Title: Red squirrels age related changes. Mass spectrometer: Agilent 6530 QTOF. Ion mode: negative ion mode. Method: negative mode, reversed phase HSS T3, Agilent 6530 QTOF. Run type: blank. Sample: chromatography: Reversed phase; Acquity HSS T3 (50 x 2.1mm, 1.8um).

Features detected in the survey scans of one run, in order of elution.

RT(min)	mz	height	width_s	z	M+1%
21.29	383.243	2.8e3	4	-	-
21.29	307.187	2.1e3	4	-	-
21.29	373.213	1.6e3	4	-	-
21.29	263.201	1.3e3	4	-	-
21.30	333.207	3.3e3	4	-	-
21.31	293.211	1.4e3	7	-	-
21.32	364.225	3.0e3	5	1	33
21.33	456.251	1.7e3	17	-	-
21.33	607.346	1.4e3	5	-	-
21.34	377.262	2.8e3	3	-	-
21.35	389.269	5.5e3	4	1	30
21.35	665.377	1.9e3	5	1	52
21.37	395.200	2.0e3	4	-	-
21.37	351.249	1.7e3	3	-	-
21.38	556.331	4.8e3	9	1	44
21.39	255.231	1.5e3	3	-	-
21.39	493.315	1.4e3	4	-	-
21.39	431.315	1.3e3	4	-	-
21.41	502.272	6.0e3	4	-	-
21.41	197.154	3.5e3	5	-	-
21.41	580.289	2.9e3	4	1	36
21.42	504.272	2.0e3	4	1	41
21.42	536.301	1.7e3	5	1	40
21.43	311.212	1.7e3	4	-	-
21.44	669.278	2.2e3	7	-	-
21.44	485.312	1.9e3	26	-	-
21.45	267.196	7.3e3	3	1	17
21.45	658.359	5.0e3	4	1	42
21.45	339.213	2.6e3	5	1	25
21.45	296.231	2.2e3	6	-	-
21.45	307.203	1.5e3	4	-	-
21.46	611.379	2.3e3	11	1	43
21.46	331.198	1.7e3	6	-	-
21.46	363.216	1.6e3	4	-	-
21.47	445.260	2.5e3	3	-	-
21.48	315.163	3.3e3	4	1	23
21.48	248.961	2.0e3	135	-	-
21.48	533.330	1.6e3	6	-	-
21.49	512.272	8.6e3	7	-	-
21.49	315.251	1.8e3	5	1	18
21.49	247.083	1.3e3	21	-	-
21.50	391.283	1.5e3	15	-	-
21.51	299.221	2.7e3	6	1	25
21.51	136.892	1.6e3	18	-	-
21.53	982.993	8.6e3	3	1	25
21.53	385.199	1.4e3	4	-	-
21.54	311.221	6.5e3	4	-	-
21.54	293.212	5.5e3	7	1	23
21.54	967.003	2.8e3	102	1	22
21.54	497.313	1.3e3	23	-	-
21.55	475.326	5.0e3	3	1	27
21.55	276.160	3.2e3	4	-	-
21.55	376.210	2.8e3	7	-	-
21.56	753.408	2.6e3	7	1	41
21.57	269.212	5.1e3	3	-	-
21.57	281.248	2.6e3	4	1	29
21.57	470.349	2.1e3	4	-	-
21.57	132.940	1.4e3	27	-	-
21.57	538.334	1.3e3	5	-	-
21.58	643.309	1.9e3	4	-	-
21.59	414.129	2.1e3	4	-	-
21.59	425.184	1.7e3	4	1	35
21.59	431.309	1.4e3	7	-	-
21.59	479.337	4.4e3	4	-	-
21.59	353.187	4.1e3	4	1	26
21.59	395.155	3.9e3	3	1	28
21.59	420.094	2.7e3	4	1	36
21.59	431.205	2.6e3	3	-	-
21.59	421.172	1.4e3	4	-	-
21.60	395.153	2.8e3	5	1	38
21.60	378.152	2.7e3	4	-	-
21.60	343.994	1.3e3	31	-	-
21.61	529.208	3.6e3	6	1	28
21.61	651.376	1.9e3	4	1	44
21.61	509.246	1.7e3	4	-	-
21.61	495.293	1.5e3	12	-	-
21.62	659.145	7.2e3	3	1	53
21.62	563.171	3.0e3	4	1	39
21.62	552.289	1.7e3	7	-	-
21.63	562.316	7.5e3	7	1	35
21.63	469.259	2.9e3	5	-	-
21.64	914.573	2.8e3	3	1	53
21.64	762.529	2.3e3	4	1	42
21.64	315.197	1.6e3	2	-	-
21.64	974.530	1.4e3	4	1	55
21.64	570.259	6.1e3	4	1	26
21.64	452.280	4.4e3	4	-	-
21.64	584.231	4.1e3	4	1	42
21.64	648.275	4.1e3	4	1	35
21.64	764.457	3.3e3	4	1	40
21.64	598.246	2.9e3	4	-	-
21.64	638.244	1.9e3	4	1	51
21.64	642.255	1.6e3	3	-	-
21.64	716.262	1.5e3	4	-	-
21.65	969.575	2.6e3	3	1	55
21.65	129.936	2.0e3	29	-	-
21.66	173.926	2.3e3	30	-	-
21.66	435.309	2.1e3	4	-	-
21.67	474.265	1.6e3	7	-	-
21.67	134.864	1.5e3	8	-	-
